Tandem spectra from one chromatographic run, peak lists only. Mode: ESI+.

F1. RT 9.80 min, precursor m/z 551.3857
intense (over 40%): [551.3854]
faint (up to 10%): [549.5033; 435.2605; 338.1160; 447.3003; 549.3737; 337.1089]

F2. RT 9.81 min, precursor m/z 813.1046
intense (over 40%): [505.3482; 621.4349; 447.3020; 337.1150; 389.2638; 563.3909; 679.4752; 737.5183; 117.0940; 186.1295; 157.1090; 795.5633; 175.1375; 810.5532]
moderate (10 to 40%): [791.2053; 448.3091; 506.3496; 680.4760; 738.5247; 810.8893; 564.3939; 810.2230; 233.1814; 99.0832; 313.2083; 790.8719; 622.4357; 796.5571]

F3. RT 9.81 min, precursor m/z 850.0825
intense (over 40%): [815.5821; 816.0840; 816.5866]
moderate (10 to 40%): [817.0870]
faint (up to 10%): [817.5937; 815.0772; 814.5733]

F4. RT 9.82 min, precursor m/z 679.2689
intense (over 40%): [365.1461; 337.1136]
moderate (10 to 40%): [366.1495]
faint (up to 10%): [338.1175; 677.4596; 357.2897; 358.2950; 654.4557; 654.7959; 654.1214; 367.1498; 677.3790; 676.1236; 676.4545; 675.7906]

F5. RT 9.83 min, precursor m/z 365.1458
intense (over 40%): [365.1460]
moderate (10 to 40%): [90.9787; 158.9698]
faint (up to 10%): [226.9561; 105.0362; 363.1992; 184.8923]

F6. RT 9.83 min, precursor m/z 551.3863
intense (over 40%): [551.3856]
faint (up to 10%): [549.4974; 435.2610; 338.1194; 447.3025; 389.2634; 240.9277; 505.3498]

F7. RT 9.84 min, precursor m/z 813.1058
intense (over 40%): [447.3056; 563.3903; 621.4362; 505.3451; 679.4774; 389.2625; 117.0943; 810.5586; 737.5217; 186.1304; 795.5618]
moderate (10 to 40%): [233.1829; 810.8916; 175.1373; 448.3087; 99.0828; 506.3548; 157.1084; 680.4815; 622.4454; 810.2175; 738.5252; 215.1528; 157.1251; 811.2209; 564.3970; 115.0795; 337.1121]

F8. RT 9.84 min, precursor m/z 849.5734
intense (over 40%): [815.5834; 816.0840; 816.5854]
moderate (10 to 40%): [817.0885]
faint (up to 10%): [817.5875; 815.0709; 814.5735]

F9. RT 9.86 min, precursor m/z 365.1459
intense (over 40%): [365.1462; 90.9785]
moderate (10 to 40%): [158.9682]
faint (up to 10%): [226.9574; 363.2292; 300.8938; 161.0245; 243.1068]

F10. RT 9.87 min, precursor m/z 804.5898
intense (over 40%): [801.0597; 801.5615; 802.9079]
moderate (10 to 40%): [800.5568; 802.0643; 447.3056; 505.3464; 389.2602; 802.5667; 679.4752; 117.0940]
faint (up to 10%): [737.5222; 621.4335; 563.3918; 800.8852; 795.5663; 175.1396; 801.2254; 157.1085; 226.9584; 331.2246; 313.2085; 448.3069; 186.1299; 622.4361; 803.0800; 506.3484; 233.1787]

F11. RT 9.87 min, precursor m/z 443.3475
intense (over 40%): [443.3463]
faint (up to 10%): [389.1805; 441.3353; 90.9780; 259.0380; 179.0713; 240.9213; 177.0318; 129.9915]

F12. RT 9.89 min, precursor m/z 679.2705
intense (over 40%): [365.1462; 337.1150]
moderate (10 to 40%): [366.1491; 357.2885]
faint (up to 10%): [358.2915; 338.1175; 677.4556; 654.4513; 367.1528; 359.2959; 676.4769; 654.1175; 677.3853; 339.2742; 676.2060; 654.7836; 677.6200; 676.9808]

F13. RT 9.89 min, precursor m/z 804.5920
intense (over 40%): [801.0613; 801.5602]
moderate (10 to 40%): [800.5533; 802.9081; 802.0613; 802.5612]
faint (up to 10%): [505.3494; 447.3068; 800.8885; 117.0944; 389.2638; 679.4755; 621.4337; 563.3912; 803.0723; 801.2230; 737.5262; 795.5601; 226.9573; 186.1296; 175.1388; 157.1066; 448.3074; 313.2074; 503.3288; 719.5331; 780.8584; 564.3915]

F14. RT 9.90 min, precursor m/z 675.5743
intense (over 40%): [365.1458; 337.1134]
moderate (10 to 40%): [357.2892; 366.1496; 673.4651; 358.2923]
faint (up to 10%): [673.7938; 672.7921; 339.2766; 654.1165; 654.4515; 338.1195; 247.1765; 672.4298; 226.9566; 283.2699; 672.1967; 673.1307; 158.9680; 275.2118; 265.9654; 673.9424; 163.1535; 247.2467; 640.4607; 301.2282; 672.6990; 365.0833]

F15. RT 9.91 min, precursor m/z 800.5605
intense (over 40%): [800.5591]
faint (up to 10%): [797.1931; 797.5193; 796.8567; 797.5789; 505.3446; 447.3070; 226.9567; 777.1995; 621.4409; 776.5297; 776.1909; 795.5724; 797.8529; 798.6697; 780.8727; 777.5469; 563.3916; 797.6682; 175.1348; 780.2062; 679.4814; 389.2647; 737.5264; 781.5340; 796.5660; 798.0612; 745.5419]

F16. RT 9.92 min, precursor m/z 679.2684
intense (over 40%): [365.1460; 337.1138]
moderate (10 to 40%): [366.1495; 338.1172]
faint (up to 10%): [676.4737; 677.4828; 654.1170; 677.3827; 654.7885; 676.6155; 676.9739; 655.1207; 367.1505; 654.4599]

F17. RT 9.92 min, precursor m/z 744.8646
intense (over 40%): [744.8651]
moderate (10 to 40%): [725.8529; 725.5178; 726.1859; 741.8479; 687.1514; 741.5156]
faint (up to 10%): [741.5996; 742.1776; 742.5143; 742.6013; 726.5195; 687.4895; 686.8198; 743.0275; 742.0095; 438.3002; 447.3177; 467.3289; 743.1102; 687.8177; 265.9688; 741.1659; 742.7939; 617.5258; 726.8597; 467.8290; 737.5166]

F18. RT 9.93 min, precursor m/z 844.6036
intense (over 40%): [844.6047]
moderate (10 to 40%): [815.5817; 816.0818]
faint (up to 10%): [841.9371; 816.5854; 842.2680; 842.6183; 841.6137; 841.2205; 226.9577; 814.5740; 158.9668; 825.5582; 841.5573; 215.1488; 737.5190; 505.3518; 840.8889; 186.1292; 824.8972; 447.3001; 825.2315; 840.5731; 795.5527; 90.9784; 815.0820; 621.4249; 679.4666]

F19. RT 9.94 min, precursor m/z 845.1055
intense (over 40%): [845.1060]
faint (up to 10%): [815.5835; 816.0859; 843.5944; 841.9306; 842.2770; 841.5934; 816.5833; 842.6044; 825.2249; 447.3073; 505.3472; 679.4771; 824.8975; 158.9679; 226.9618; 817.0876; 175.1374; 117.0937; 825.5593]

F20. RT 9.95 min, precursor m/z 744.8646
intense (over 40%): [744.8637]
moderate (10 to 40%): [741.8453; 725.8510; 725.5196; 741.5055; 686.8263; 726.1892]
faint (up to 10%): [742.1841; 687.1613; 741.6003; 742.5136; 687.4894; 726.5133; 743.0334; 687.8290; 742.6027; 265.9689; 742.8545; 438.3047; 226.9575; 741.1662; 467.3246; 158.9678; 389.2528; 496.3487; 679.4742; 697.4930; 741.4175]

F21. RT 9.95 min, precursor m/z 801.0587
intense (over 40%): [801.0604]
faint (up to 10%): [797.8654; 797.1910; 797.5190; 781.2024; 799.5467; 226.9579; 780.8682; 781.5361; 776.5231; 776.1945; 798.6444; 777.5567; 737.5131; 131.0727; 158.9671; 794.5333; 745.1954; 798.6058; 778.0610; 744.8519; 795.5654; 797.6310; 776.8636; 117.0943; 389.2581; 505.3434; 447.3100]

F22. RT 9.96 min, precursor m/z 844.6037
intense (over 40%): [844.6035]
faint (up to 10%): [815.5859; 679.4768; 505.3479; 842.5994; 563.3874; 621.4315; 737.5212; 841.9439; 447.3045; 117.0943; 389.2601; 186.1292; 842.2744]

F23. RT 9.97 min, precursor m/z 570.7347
intense (over 40%): [570.7332]
faint (up to 10%): [226.9561; 337.1134; 158.9680; 227.9599; 435.2683; 390.8681; 90.9793; 447.3039; 567.4136; 322.8769; 563.3946; 365.1434; 568.4109; 568.5195]

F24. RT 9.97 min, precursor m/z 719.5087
intense (over 40%): [717.8275; 719.5122; 717.4911]
moderate (10 to 40%): [717.1541; 716.8181]
faint (up to 10%): [716.4820; 716.1491; 717.4111; 398.8863; 226.9571; 505.3462; 380.2589; 716.2333; 447.3063; 389.2605; 467.3297; 621.4388; 715.9781; 409.7806; 717.6968; 438.8024; 496.3456; 698.4818; 409.2796; 612.4265; 525.3568]

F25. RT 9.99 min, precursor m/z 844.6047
intense (over 40%): [844.6033]
faint (up to 10%): [621.4310; 563.3895; 447.3036; 737.5219; 505.3464; 679.4750]

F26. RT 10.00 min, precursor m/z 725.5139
intense (over 40%): [725.5168]
faint (up to 10%): [723.4767; 703.1494; 723.8126; 702.8127; 722.5019; 703.4815; 722.1614; 722.9859; 723.2377; 409.2747; 703.8176; 467.3216; 723.9890; 723.5762; 721.9980; 722.8355; 447.3073; 380.2620; 438.2916; 679.4818; 711.9767; 554.8887; 723.7290; 389.2642; 722.5821; 467.8308; 723.6179]

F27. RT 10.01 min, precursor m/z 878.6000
intense (over 40%): [844.6033; 845.1056; 845.6069]
moderate (10 to 40%): [846.1081]
faint (up to 10%): [846.6144; 843.5913; 844.0945]

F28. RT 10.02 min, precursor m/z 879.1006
intense (over 40%): [844.6025; 845.1046; 845.6068]
moderate (10 to 40%): [846.1080]
faint (up to 10%): [846.6087; 843.5956; 844.0974]

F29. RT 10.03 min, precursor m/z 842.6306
intense (over 40%): [505.3470; 621.4310; 563.3892; 447.3043; 737.5198; 679.4759; 389.2602; 117.0937; 175.1384; 795.5610; 186.1284]
moderate (10 to 40%): [233.1828; 839.5781; 157.1254; 226.9575; 796.5659; 215.1522; 622.4360; 157.1082; 448.3088; 331.2172; 738.5195; 680.4812; 839.9052; 840.6018; 840.2382]

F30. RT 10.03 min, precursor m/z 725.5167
intense (over 40%): [725.5136]
moderate (10 to 40%): [723.4804; 722.5000; 723.8079]
faint (up to 10%): [703.1519; 702.8171; 722.8254; 722.1652; 723.7423; 723.1609; 703.4785; 723.2415; 722.0142; 216.9296; 722.4165; 186.1318; 721.8263; 724.0037; 723.0140; 131.0740; 621.4377; 703.8158; 337.1162; 704.1523; 388.8618]

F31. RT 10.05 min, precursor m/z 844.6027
intense (over 40%): [844.6025]
faint (up to 10%): [505.3452; 621.4329; 563.3901; 447.3019; 679.4763]

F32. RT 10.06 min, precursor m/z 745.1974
intense (over 40%): [745.1991]
faint (up to 10%): [741.8472; 742.1823; 741.5101; 725.5170; 725.8545; 742.5077; 743.5170; 496.3457; 409.2756; 467.3250; 726.5231; 737.5209; 467.8252; 447.3100; 525.3663; 743.0347; 226.9574; 741.7474; 722.1563; 554.3844; 726.1802; 679.4865; 438.2958; 563.3936; 438.8024; 117.0922; 742.5971]

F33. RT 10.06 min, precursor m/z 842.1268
intense (over 40%): [447.3060; 563.3927; 505.3474; 679.4753; 621.4330; 737.5206; 389.2600; 795.5579; 186.1298; 175.1377; 838.5619; 117.0943; 157.1092; 226.9558]
moderate (10 to 40%): [838.8978; 622.4355; 448.3066; 680.4786; 233.1813; 157.1239; 738.5204; 564.3911; 839.5763; 215.1516; 313.2077; 796.5698; 506.3538; 244.1710]

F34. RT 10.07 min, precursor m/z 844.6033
intense (over 40%): [844.6030]
faint (up to 10%): [679.4757; 621.4340; 505.3466; 447.3025]

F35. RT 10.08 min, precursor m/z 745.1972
intense (over 40%): [745.1994]
faint (up to 10%): [741.8492; 742.1787; 741.5135; 742.5278; 743.5255; 743.4980; 743.0326; 725.8510; 725.5131; 722.1575; 737.5209; 467.3218; 726.1722; 438.2979; 496.3453; 505.3484; 687.1519; 583.4117; 467.8249; 389.2589; 621.4365; 726.5228; 117.0948; 409.2838; 742.4812; 447.3067; 380.2563]

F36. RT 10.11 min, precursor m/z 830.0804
intense (over 40%): [830.0804]
faint (up to 10%): [226.9572; 621.4371; 505.3481; 805.2213; 828.5709; 679.4753; 175.1389; 447.3097; 389.2620; 563.3851; 117.0925; 805.5486; 331.2175; 803.5700; 804.8836; 826.5793; 737.5212; 806.5715; 157.1096; 827.5744; 87.0459; 99.0852; 218.9300; 186.1291; 680.4759; 420.8947; 781.2102]

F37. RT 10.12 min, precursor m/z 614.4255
intense (over 40%): [614.4228]
moderate (10 to 40%): [590.0804; 590.4114; 590.7532; 590.0380]
faint (up to 10%): [611.0973; 216.9267; 570.7408; 612.5467; 611.4341; 612.4135; 226.9600; 218.9264; 307.3242; 345.1966; 610.9345]

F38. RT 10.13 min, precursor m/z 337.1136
intense (over 40%): [337.1135]
moderate (10 to 40%): [335.1898]

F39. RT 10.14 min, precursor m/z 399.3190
intense (over 40%): [399.3193]
faint (up to 10%): [129.9916; 397.3011]

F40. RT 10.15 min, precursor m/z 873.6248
intense (over 40%): [873.6241]
moderate (10 to 40%): [844.6018; 845.1054]
faint (up to 10%): [871.5983; 593.2880; 845.6111; 592.2878; 594.2924; 533.2714; 846.1088; 534.2746; 853.5939; 844.9884; 175.1394; 621.4372; 233.1805; 679.4783; 215.1519; 505.3423; 737.5172; 389.2611]

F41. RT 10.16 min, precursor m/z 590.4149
intense (over 40%): [590.4149]
faint (up to 10%): [587.5646; 588.5679; 570.7288; 588.4212; 142.9414; 571.0701; 571.3999; 447.3133; 342.2296; 563.3857; 470.2760; 587.8923; 505.3448; 467.3217; 583.8921]

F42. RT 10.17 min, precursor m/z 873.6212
intense (over 40%): [873.6249]
faint (up to 10%): [871.5908; 844.6011; 845.1033; 593.2872; 533.2644; 621.4357; 563.3885; 592.2858; 845.6012; 505.3502; 594.3016; 679.4752; 389.2601; 186.1299; 175.1393; 795.5648; 737.5209]

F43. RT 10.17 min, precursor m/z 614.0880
intense (over 40%): [590.0812; 614.0859; 590.4137; 590.7537]
moderate (10 to 40%): [611.4348; 216.9281; 226.9562; 591.4147]
faint (up to 10%): [612.5486; 612.3562; 591.0801; 612.4377; 611.3050]

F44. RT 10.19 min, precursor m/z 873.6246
intense (over 40%): [873.6245]
faint (up to 10%): [871.5915; 593.2919; 845.1042; 844.6057; 621.4326; 447.3057; 389.2611; 505.3475; 563.3894; 737.5143]

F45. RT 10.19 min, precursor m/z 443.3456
intense (over 40%): [443.3443]
faint (up to 10%): [179.0743; 389.1817; 315.1041; 441.3292; 337.1126; 259.0404; 333.1190]

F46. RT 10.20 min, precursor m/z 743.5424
intense (over 40%): [722.5014; 741.5086; 722.1700; 740.5045; 438.3000; 741.1668; 467.3225; 741.8428; 496.3389; 740.8438; 380.2520; 737.5202; 438.7984]
moderate (10 to 40%): [467.8200; 409.2737; 554.3882; 265.9699; 525.3618; 741.0060; 726.9907; 505.3427; 722.8303; 679.4761; 313.2079]

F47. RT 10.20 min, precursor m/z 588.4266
intense (over 40%): [496.3418; 447.3028; 409.2787; 563.3863; 505.3468; 389.2639; 371.2495; 438.2953; 585.3989; 342.2321; 313.2055; 380.2594]

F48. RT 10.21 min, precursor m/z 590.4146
intense (over 40%): [590.4147]
faint (up to 10%): [587.5626; 447.3060; 588.5679; 505.3469]

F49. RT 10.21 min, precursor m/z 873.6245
intense (over 40%): [873.6245]
faint (up to 10%): [871.5959; 505.3466; 621.4346; 563.3893; 679.4762; 737.5152; 447.3035; 175.1381; 593.2891]

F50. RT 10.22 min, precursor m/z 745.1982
intense (over 40%): [745.1982]
faint (up to 10%): [722.4980; 438.2964; 742.8254; 743.1516; 525.3613; 722.1624; 743.4899; 467.3206; 742.5270; 737.5237; 409.2804; 496.3407; 741.5051; 380.2560; 741.8499; 389.2654; 447.3011; 743.5348; 505.3429; 743.0259; 554.3884; 621.4329; 726.7492; 496.8486; 679.4752; 722.8298; 409.7761]

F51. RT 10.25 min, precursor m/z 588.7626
intense (over 40%): [563.3928; 389.2603; 505.3460; 447.3061; 438.2987; 409.2758]
moderate (10 to 40%): [313.2036; 117.0946; 331.2170; 438.8017]

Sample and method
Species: Homo sapiens
Mass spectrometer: impact
Study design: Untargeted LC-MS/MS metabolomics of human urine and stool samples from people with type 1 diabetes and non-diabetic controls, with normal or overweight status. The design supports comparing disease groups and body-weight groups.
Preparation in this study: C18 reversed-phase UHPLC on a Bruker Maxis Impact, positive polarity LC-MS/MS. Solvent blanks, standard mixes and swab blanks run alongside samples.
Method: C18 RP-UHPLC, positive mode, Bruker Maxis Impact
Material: Urine
Study: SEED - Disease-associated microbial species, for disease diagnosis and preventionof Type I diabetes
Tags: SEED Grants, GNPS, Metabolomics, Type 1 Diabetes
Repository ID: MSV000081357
